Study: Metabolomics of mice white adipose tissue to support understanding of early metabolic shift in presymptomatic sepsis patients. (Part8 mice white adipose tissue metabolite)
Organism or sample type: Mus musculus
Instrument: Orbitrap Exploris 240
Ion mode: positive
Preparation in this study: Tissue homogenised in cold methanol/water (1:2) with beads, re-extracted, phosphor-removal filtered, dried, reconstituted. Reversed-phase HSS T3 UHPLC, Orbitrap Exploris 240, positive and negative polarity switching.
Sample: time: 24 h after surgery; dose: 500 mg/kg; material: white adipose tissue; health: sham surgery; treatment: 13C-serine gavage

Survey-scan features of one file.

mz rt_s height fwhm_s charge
158.118 137 1.1e6 4 1
186.112 137 2.8e5 4 1
249.983 140 2.9e5 4 1
102.055 140 1.9e5 4 -
353.029 140 1.9e5 3 -
118.086 142 8.6e5 4 -
274.187 145 1.1e6 6 1
88.076 145 2.3e5 16 1
118.086 146 9.2e5 5 -
260.160 147 2.0e5 5 1
338.102 147 2.1e5 5 1
260.197 148 1.3e6 4 1
179.048 148 1.3e6 4 1
161.092 149 8.8e5 4 1
362.010 149 6.6e5 6 1
330.073 149 4.8e5 4 1
233.059 149 2.5e5 3 -
114.091 149 2.4e5 11 -
90.055 149 1.6e5 6 -
227.103 150 1.8e5 4 1
287.117 151 1.8e5 4 -
219.098 152 2.0e5 5 1
276.167 152 1.7e5 5 1
118.086 155 9.2e5 5 -
218.113 156 2.7e5 4 1
200.103 156 2.2e5 4 1
201.087 156 2.0e5 4 1
84.044 158 8.1e5 7 1
306.159 159 1.8e5 6 1
86.096 160 2.4e5 6 1
116.071 161 3.2e5 6 1
118.086 161 9.1e5 5 -
88.076 161 2.4e5 54 -
260.197 163 1.2e6 5 1
229.155 164 4.4e5 6 1
269.161 166 3.9e5 5 1
133.050 170 3.9e5 2 1
118.086 171 9.0e5 4 -
187.058 171 8.0e5 5 1
133.050 171 6.9e5 4 1
